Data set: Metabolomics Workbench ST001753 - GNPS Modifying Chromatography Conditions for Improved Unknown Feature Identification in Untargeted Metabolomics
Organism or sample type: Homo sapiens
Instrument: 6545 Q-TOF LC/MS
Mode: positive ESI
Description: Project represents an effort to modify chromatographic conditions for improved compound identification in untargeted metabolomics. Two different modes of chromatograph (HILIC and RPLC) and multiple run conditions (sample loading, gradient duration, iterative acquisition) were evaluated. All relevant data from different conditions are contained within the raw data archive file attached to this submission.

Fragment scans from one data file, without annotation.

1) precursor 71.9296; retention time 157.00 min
42.035; 165 / 43.055; 48 / 44.050; 319 / 55.935; 750
55.956; 50 / 56.050; 88 / 56.119; 11 / 57.057; 88
71.930; 999

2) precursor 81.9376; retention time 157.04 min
53.037; 649 / 55.053; 373 / 55.934; 999 / 56.964; 568
65.039; 960

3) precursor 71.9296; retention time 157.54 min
42.034; 288 / 44.050; 482 / 53.039; 98 / 55.056; 72
55.935; 905 / 55.957; 97 / 56.048; 85 / 56.934; 26
56.964; 24 / 57.058; 302 / 71.929; 999

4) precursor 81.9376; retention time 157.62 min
41.040; 661 / 53.039; 999 / 79.942; 907

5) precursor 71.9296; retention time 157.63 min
40.041; 18 / 40.094; 13 / 41.040; 55 / 42.034; 305
44.050; 423 / 44.075; 11 / 55.055; 108 / 55.935; 999
56.051; 155 / 56.871; 10 / 56.937; 11 / 57.058; 381
71.930; 830

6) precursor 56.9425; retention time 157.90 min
41.039; 26 / 42.034; 44 / 56.941; 999

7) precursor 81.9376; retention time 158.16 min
55.054; 843 / 55.934; 999 / 67.042; 527

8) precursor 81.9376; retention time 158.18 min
40.018; 374 / 40.987; 257 / 53.038; 443 / 55.933; 429
55.959; 26 / 67.041; 999 / 77.941; 407

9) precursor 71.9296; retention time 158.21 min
40.040; 13 / 40.063; 18 / 42.034; 198 / 43.019; 35
43.953; 81 / 43.978; 7 / 44.050; 577 / 44.140; 14
51.867; 18 / 53.039; 43 / 55.054; 275 / 55.935; 570
55.958; 182 / 56.049; 171 / 57.057; 489 / 69.938; 62
71.930; 999

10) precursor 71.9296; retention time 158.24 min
40.030; 40 / 40.077; 17 / 41.039; 17 / 42.034; 382
43.952; 137 / 44.050; 877 / 44.403; 21 / 53.039; 87
55.055; 329 / 55.084; 14 / 55.425; 11 / 55.935; 999
55.957; 247 / 55.982; 53 / 56.050; 246 / 57.058; 197
57.307; 21 / 61.857; 11 / 71.930; 885

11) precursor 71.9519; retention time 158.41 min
40.057; 12 / 40.158; 15 / 40.310; 14 / 42.034; 549
44.050; 959 / 44.132; 13 / 55.133; 12 / 55.337; 13
55.443; 11 / 55.935; 517 / 55.957; 387 / 56.051; 392
56.086; 10 / 56.936; 123 / 57.057; 404 / 57.244; 16
57.402; 14 / 71.952; 999

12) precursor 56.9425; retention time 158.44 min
54.938; 31 / 56.941; 999

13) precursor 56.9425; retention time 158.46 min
55.935; 999 / 56.050; 33 / 56.941; 307 / 56.965; 215
57.053; 16

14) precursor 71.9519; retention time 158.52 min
42.041; 63 / 44.050; 347 / 46.463; 12 / 55.055; 102
55.076; 6 / 55.935; 248 / 55.958; 147 / 56.050; 152
57.058; 240 / 57.224; 13 / 71.952; 999

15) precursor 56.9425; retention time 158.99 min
55.935; 999 / 56.050; 75 / 56.941; 239 / 56.965; 254
57.051; 18

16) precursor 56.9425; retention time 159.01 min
55.935; 999 / 56.049; 45 / 56.942; 315 / 56.965; 172
57.053; 20

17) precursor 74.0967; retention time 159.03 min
44.050; 553 / 46.067; 113 / 49.988; 999 / 56.935; 382
56.958; 17 / 57.934; 156 / 58.066; 22

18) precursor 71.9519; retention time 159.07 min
40.218; 13 / 42.034; 196 / 44.050; 652 / 53.039; 13
55.935; 500 / 55.957; 91 / 56.049; 205 / 56.072; 7
56.098; 16 / 56.317; 46 / 57.058; 202 / 71.952; 999

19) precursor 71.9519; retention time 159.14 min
40.163; 16 / 42.035; 165 / 44.050; 999 / 44.080; 17
54.033; 36 / 54.130; 19 / 55.055; 482 / 55.935; 940
55.956; 104 / 56.050; 100 / 57.058; 411 / 70.065; 87
71.952; 711

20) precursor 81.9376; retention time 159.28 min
40.988; 185 / 49.946; 241 / 53.039; 999 / 55.935; 489

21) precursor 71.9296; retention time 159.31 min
40.057; 12 / 42.034; 344 / 43.042; 15 / 43.953; 179
43.980; 11 / 44.014; 75 / 44.050; 999 / 44.098; 66
53.965; 91 / 55.055; 428 / 55.935; 966 / 55.958; 176
56.049; 568 / 56.630; 28 / 57.057; 443 / 71.930; 968

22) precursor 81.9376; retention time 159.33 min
40.987; 463 / 42.044; 999 / 60.986; 545 / 67.040; 900
81.939; 188

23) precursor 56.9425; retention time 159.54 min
55.935; 999 / 56.050; 23 / 56.942; 265 / 56.965; 125
57.013; 9

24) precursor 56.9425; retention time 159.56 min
41.039; 34 / 56.942; 999

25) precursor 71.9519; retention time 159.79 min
42.034; 487 / 44.050; 821 / 44.223; 11 / 53.038; 37
55.054; 40 / 55.935; 322 / 56.050; 278 / 56.080; 15
57.058; 335 / 62.482; 13 / 70.066; 41 / 71.952; 999

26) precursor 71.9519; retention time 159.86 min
42.034; 397 / 43.040; 29 / 44.050; 891 / 44.075; 15
44.225; 13 / 55.056; 83 / 55.934; 255 / 55.957; 60
56.050; 105 / 57.058; 413 / 70.065; 62 / 71.952; 999

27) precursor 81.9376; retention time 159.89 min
67.042; 557 / 67.065; 29 / 81.937; 999

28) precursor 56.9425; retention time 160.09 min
54.938; 25 / 56.943; 999

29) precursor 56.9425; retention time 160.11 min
55.935; 999 / 55.978; 5 / 56.050; 23 / 56.942; 302
56.966; 166 / 57.052; 7

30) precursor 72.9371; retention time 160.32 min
41.039; 12 / 43.985; 14 / 44.050; 106 / 44.992; 42
55.935; 728 / 56.050; 9 / 57.057; 38 / 58.059; 10
72.937; 999

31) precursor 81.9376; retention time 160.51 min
41.038; 999 / 79.940; 780 / 79.961; 53 / 81.938; 502

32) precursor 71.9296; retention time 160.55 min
42.035; 339 / 43.953; 88 / 44.050; 999 / 53.039; 166
53.064; 10 / 53.940; 49 / 55.055; 411 / 55.084; 10
55.935; 361 / 56.050; 431 / 57.058; 779 / 57.348; 42
71.929; 442

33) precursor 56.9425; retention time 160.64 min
42.034; 27 / 56.942; 999

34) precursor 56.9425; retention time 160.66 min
42.034; 31 / 54.042; 55 / 56.942; 999

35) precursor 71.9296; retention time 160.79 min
42.034; 759 / 42.058; 19 / 44.014; 67 / 44.050; 999
44.073; 30 / 44.222; 30 / 53.940; 52 / 55.054; 190
55.092; 13 / 55.111; 13 / 55.935; 670 / 55.957; 144
55.981; 58 / 56.050; 409 / 56.353; 20 / 57.058; 412
70.065; 140 / 71.930; 624

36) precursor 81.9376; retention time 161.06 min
40.987; 293 / 53.039; 629 / 55.933; 999 / 79.942; 374

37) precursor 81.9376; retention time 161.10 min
40.988; 999 / 65.036; 504 / 66.045; 882 / 79.054; 772
81.941; 997

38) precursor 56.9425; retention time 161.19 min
42.035; 22 / 56.942; 999

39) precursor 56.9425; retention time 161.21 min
55.935; 999 / 56.049; 30 / 56.942; 330 / 56.965; 123

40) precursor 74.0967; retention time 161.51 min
40.020; 727 / 40.041; 34 / 44.050; 601 / 46.029; 288
49.988; 999 / 55.935; 947 / 56.935; 783 / 74.096; 225

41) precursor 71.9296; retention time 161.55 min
42.034; 198 / 44.050; 999 / 44.269; 14 / 44.442; 19
53.039; 46 / 55.054; 129 / 55.935; 291 / 56.050; 228
56.175; 11 / 57.058; 348 / 70.065; 45 / 71.930; 452

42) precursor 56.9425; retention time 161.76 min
42.034; 39 / 56.942; 999

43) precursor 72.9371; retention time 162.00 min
42.035; 52 / 44.051; 102 / 44.982; 11 / 44.993; 19
45.035; 29 / 55.056; 50 / 55.935; 999 / 56.051; 19
57.058; 87 / 72.937; 991

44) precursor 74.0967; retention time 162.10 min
44.022; 54 / 46.028; 375 / 46.066; 999 / 46.097; 19
49.986; 43 / 56.935; 809 / 56.966; 23 / 74.096; 560

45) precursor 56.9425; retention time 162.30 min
42.034; 88 / 56.942; 999

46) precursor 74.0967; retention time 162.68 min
46.064; 168 / 46.508; 569 / 49.988; 666 / 56.935; 999

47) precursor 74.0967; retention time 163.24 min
46.066; 902 / 46.094; 39 / 49.988; 999 / 55.935; 764
55.957; 70 / 56.935; 906 / 56.960; 47 / 57.931; 327
74.095; 536

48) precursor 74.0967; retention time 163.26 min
40.019; 186 / 41.039; 395 / 41.059; 13 / 44.049; 57
46.066; 356 / 46.088; 16 / 49.988; 176 / 55.935; 89
56.936; 999 / 56.963; 21 / 74.098; 116

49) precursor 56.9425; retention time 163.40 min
55.935; 999 / 56.050; 54 / 56.943; 334 / 56.965; 168

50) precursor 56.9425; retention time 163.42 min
42.034; 82 / 56.942; 999

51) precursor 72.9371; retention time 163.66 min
42.035; 24 / 44.050; 52 / 44.992; 24 / 45.053; 25
55.053; 19 / 55.935; 999 / 56.049; 30 / 57.058; 101
72.937; 872

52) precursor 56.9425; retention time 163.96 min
41.040; 55 / 42.024; 41 / 56.943; 999

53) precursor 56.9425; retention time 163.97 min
55.935; 999 / 56.051; 50 / 56.942; 324 / 56.965; 121

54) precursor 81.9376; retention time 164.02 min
40.989; 99 / 41.038; 707 / 55.935; 999

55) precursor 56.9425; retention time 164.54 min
42.035; 45 / 56.943; 999

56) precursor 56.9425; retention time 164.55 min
42.033; 19 / 56.942; 999

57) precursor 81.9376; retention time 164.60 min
40.987; 677 / 55.017; 427 / 67.041; 999 / 79.942; 85
81.938; 184

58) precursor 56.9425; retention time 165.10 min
55.935; 999 / 56.050; 36 / 56.085; 13 / 56.943; 277
56.965; 163 / 57.002; 6

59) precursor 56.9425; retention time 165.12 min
42.035; 98 / 56.943; 999

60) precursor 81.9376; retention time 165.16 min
53.039; 348 / 53.939; 463 / 55.055; 999 / 67.040; 286

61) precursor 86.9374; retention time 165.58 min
42.967; 166 / 43.055; 171 / 45.035; 347 / 45.059; 22
53.939; 316 / 55.935; 308 / 56.944; 344 / 56.972; 13
58.941; 68 / 69.934; 999 / 70.942; 744

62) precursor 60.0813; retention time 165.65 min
42.035; 222 / 43.018; 530 / 44.050; 999 / 45.059; 420
58.063; 77 / 60.080; 113

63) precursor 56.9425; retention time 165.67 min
42.034; 58 / 54.937; 23 / 56.943; 999
